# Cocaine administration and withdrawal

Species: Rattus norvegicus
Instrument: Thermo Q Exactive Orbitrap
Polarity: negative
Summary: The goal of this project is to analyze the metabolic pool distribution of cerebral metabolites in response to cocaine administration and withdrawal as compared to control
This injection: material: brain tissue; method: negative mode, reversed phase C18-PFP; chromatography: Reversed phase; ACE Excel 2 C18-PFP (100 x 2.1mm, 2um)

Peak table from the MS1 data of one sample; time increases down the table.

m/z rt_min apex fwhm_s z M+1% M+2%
235.1 2.07 7.2e4 2 1 17 -
518.2 2.07 1.8e5 2 1 23 6
188.0 2.12 4.2e5 2 1 13 2
326.1 2.12 2.3e5 2 1 19 3
514.9 2.12 1.2e5 1 1 28 8
144.0 2.12 6.3e4 2 1 15 -
653.0 2.13 5.5e4 3 1 26 10
165.1 2.13 5.2e4 2 1 10 -
518.2 2.14 8.5e4 2 1 26 -
683.0 2.15 7.2e4 2 1 47 14
874.9 2.15 5.8e4 2 - - -
712.9 2.16 8.8e5 2 1 39 8
712.2 2.16 1.6e5 2 - - -
356.2 2.16 1.7e6 2 1 16 4
722.0 2.16 1.6e5 2 1 31 -
564.2 2.16 1.5e5 2 - - -
208.1 2.17 3.1e6 2 1 14 2
564.9 2.17 4.8e5 2 1 31 8
417.1 2.18 7.5e5 2 1 28 6
365.1 2.18 4.9e5 2 1 18 4
207.2 2.18 3.6e5 1 - - -
573.9 2.18 2.7e5 2 1 20 9
416.3 2.18 2.3e5 2 - - -
648.4 2.18 1.0e5 2 1 64 -
560.9 2.18 8.2e4 2 1 30 11
439.3 2.18 5.7e4 2 1 39 17
731.2 2.18 5.2e4 2 1 38 -
570.0 2.19 5.9e4 2 1 41 16
500.3 2.19 5.0e4 2 1 23 -
204.1 2.19 7.0e5 2 1 11 -
412.1 2.19 3.0e5 2 1 45 11
272.1 2.19 1.0e5 2 1 16 6
411.3 2.19 8.0e4 2 - - -
568.8 2.19 7.4e4 2 - - -
638.4 2.19 6.1e4 2 1 51 21
549.2 2.19 6.1e4 2 1 27 -
203.1 2.20 2.7e6 2 - - -
407.0 2.20 8.8e5 2 1 28 5
544.1 2.20 1.9e5 2 1 34 10
427.2 2.20 9.2e4 2 - - -
633.3 2.20 1.2e5 2 1 57 28
429.2 2.20 8.6e4 3 1 38 13
839.2 2.20 5.5e4 2 1 44 16
241.1 2.21 9.7e4 2 1 11 6
222.1 2.21 7.8e4 2 1 12 -
356.1 2.25 2.1e5 2 1 17 6
249.1 2.29 2.0e5 2 1 13 2
176.0 2.30 8.6e4 2 1 12 -
194.1 2.32 3.6e5 2 1 11 1
444.1 2.41 4.8e4 2 1 27 -
224.0 2.45 8.0e4 2 - - -
231.1 2.46 8.0e4 2 1 14 -
261.1 2.46 4.7e4 2 1 14 6
202.1 2.53 5.9e4 4 1 15 3
309.1 2.59 4.8e4 2 1 14 8
414.2 2.61 2.4e5 3 1 22 5
389.1 2.64 3.8e5 2 1 19 7
225.2 2.67 6.2e4 21 1 16 -
236.1 2.71 5.8e4 2 1 17 -
446.1 2.73 7.3e4 2 1 21 9
414.1 2.74 2.6e5 2 1 21 5
401.2 2.74 9.5e4 2 - - -
800.9 2.74 7.1e4 1 1 42 -
814.8 2.74 6.0e4 1 1 51 14
187.0 2.75 1.1e5 2 1 9 8
400.2 2.78 4.1e5 2 - - -
800.9 2.78 8.5e4 2 1 40 17
422.1 2.78 4.9e4 9 1 32 -
739.1 2.83 1.4e5 1 - - -
396.3 2.91 1.6e5 2 - - -
419.1 2.91 1.0e5 2 1 17 -
821.0 2.91 9.6e4 2 1 46 -
471.2 2.91 7.4e4 2 1 19 8
421.1 2.91 6.0e4 3 1 40 24
619.3 2.91 5.2e4 2 - - -
622.2 2.91 5.1e4 2 1 50 28
198.0 2.91 4.9e6 2 1 10 -
200.1 2.91 1.6e6 2 1 11 1
396.9 2.91 9.9e5 2 1 30 -
398.9 2.91 5.8e5 2 1 27 23
620.1 2.91 1.0e5 2 1 46 -
618.1 2.91 7.6e4 2 - - -
818.9 2.91 7.5e4 2 1 48 -
823.0 2.91 5.7e4 2 1 26 -
819.9 2.91 5.2e4 3 - - -
736.0 2.93 2.4e5 2 1 33 -
443.9 2.93 1.2e5 2 1 11 30
738.0 2.93 9.3e4 2 1 35 17
371.1 2.93 7.9e4 2 1 19 -
474.2 2.93 5.4e4 3 1 35 12
360.1 2.94 5.0e5 4 1 19 -
245.1 2.94 3.7e5 2 1 15 2
362.1 2.94 1.7e5 4 1 21 4
537.1 2.94 7.9e4 2 1 47 16
783.2 2.94 6.2e4 2 1 46 18
898.0 2.94 5.5e4 2 1 56 -
606.0 2.94 1.5e5 2 1 35 -
491.0 2.94 6.6e4 2 1 29 -
607.9 2.94 6.3e4 2 1 33 4
720.9 2.95 2.1e5 3 1 35 -
722.9 2.95 1.5e5 3 1 27 25
735.9 3.00 5.4e4 2 1 41 -
255.1 3.01 6.9e5 2 1 15 2
751.0 3.01 2.5e5 1 1 37 18
375.2 3.01 5.7e4 2 1 25 -
970.2 3.08 4.8e4 3 1 53 -
265.1 3.08 2.6e5 2 1 15 6
293.1 3.10 6.3e4 2 1 16 11
226.1 3.14 1.1e5 2 1 19 -
242.0 3.14 1.0e6 2 1 15 -
244.0 3.14 9.7e5 2 1 11 1
486.8 3.14 2.6e5 2 - - -
484.8 3.14 1.7e5 2 - - -
488.8 3.14 1.6e5 2 1 16 5
486.1 3.14 9.7e4 2 - - -
509.0 3.14 7.1e4 2 1 22 -
754.0 3.14 5.5e4 3 1 42 -
752.0 3.14 4.9e4 2 1 60 -
528.3 3.15 1.4e5 2 1 26 6
337.1 3.28 8.6e4 2 1 24 3
801.1 3.29 4.8e4 2 1 18 6
935.2 3.41 6.4e4 2 1 30 -
895.1 3.46 4.5e5 3 1 36 7
895.5 3.46 2.8e5 3 - - -
952.1 3.46 8.0e4 2 1 38 -
596.6 3.46 7.8e4 2 1 34 -
936.7 3.46 6.9e4 3 - - -
825.0 3.47 6.1e4 2 - - -
850.7 3.47 5.5e4 3 1 41 -
329.3 3.50 5.2e4 2 1 15 4
723.4 3.53 1.7e5 2 - - -
964.5 3.53 6.6e4 2 1 59 -
578.5 3.53 5.3e4 2 - - -
774.2 3.54 1.6e5 2 - - -
619.1 3.54 7.5e4 2 1 5 -
798.9 3.59 7.4e4 2 - - -
451.4 3.62 1.2e5 2 1 29 5
513.1 3.62 8.7e4 2 1 39 11
726.8 3.72 4.9e4 3 - - -
777.6 3.73 5.4e4 2 1 5 -
614.9 3.81 7.3e4 2 - - -
615.1 3.82 1.2e5 4 - - -
869.5 3.82 7.4e4 2 1 47 22
457.2 3.83 6.0e4 2 1 33 11
665.8 3.84 1.1e5 2 1 11 -
887.8 3.84 6.5e4 2 - - -
609.9 3.87 5.6e4 2 - - -
762.6 3.87 5.5e4 2 1 33 -
813.4 3.89 4.9e4 2 1 21 -
597.0 3.92 1.8e5 2 1 4 -
796.0 3.92 8.5e4 4 - - -
647.8 3.93 8.7e4 2 1 13 -
863.8 3.93 8.3e4 2 - - -
680.3 3.96 9.9e4 3 - - -
907.2 3.96 5.5e4 2 1 29 -
766.5 4.03 6.0e4 2 - - -
883.6 4.04 5.6e4 3 1 54 20
158.2 4.08 2.5e6 2 1 9 1
157.3 4.08 4.7e5 2 - - -
156.2 4.08 7.0e4 2 - - -
487.3 4.11 9.2e5 2 1 28 5
243.3 4.11 2.8e5 2 1 4 -
509.3 4.11 1.2e5 2 1 29 10
975.4 4.11 9.8e4 2 1 39 18
997.4 4.11 6.8e4 2 1 68 21
283.2 4.14 1.7e5 2 1 17 3
444.3 4.18 1.3e5 2 1 31 -
804.2 4.26 8.7e4 2 - - -
285.2 4.40 3.7e5 2 1 18 2
444.2 4.45 6.4e4 2 1 32 6
309.2 4.46 8.1e4 2 1 21 9
471.3 4.46 7.2e4 2 1 29 8
471.3 4.52 1.1e5 2 1 23 -
333.2 4.53 1.2e5 2 1 26 5
157.1 4.61 5.5e4 2 - - -
335.2 4.62 1.1e5 2 1 18 8
293.1 4.66 5.6e5 2 1 18 3
311.3 4.67 6.8e5 2 1 20 3
333.2 4.67 7.1e4 2 1 19 -
155.2 4.67 6.5e4 2 - - -
243.2 4.69 1.2e5 2 1 15 3
305.1 4.70 6.5e4 2 1 21 -
422.3 4.73 4.8e4 2 1 23 -
380.0 4.81 1.1e5 2 1 34 -
382.0 4.81 7.1e4 2 1 20 26
422.2 4.82 9.4e4 2 1 32 9
313.2 4.86 2.9e5 2 1 20 3
277.2 4.87 5.2e4 2 1 19 -
361.3 4.89 6.8e4 2 1 18 -
188.4 4.90 1.4e5 3 - - -
190.2 4.91 6.0e6 2 1 11 1
189.3 4.91 1.4e6 2 - - -
241.2 4.91 3.5e5 4 1 14 5
215.2 4.91 5.6e4 2 1 13 -
171.1 4.93 5.8e4 2 1 14 -
422.3 4.95 8.8e4 2 1 26 10
412.9 4.98 1.1e5 2 1 11 -
514.3 4.99 1.5e5 2 1 31 10
243.2 5.01 1.7e5 2 1 16 -
407.3 5.01 6.0e5 2 1 29 5
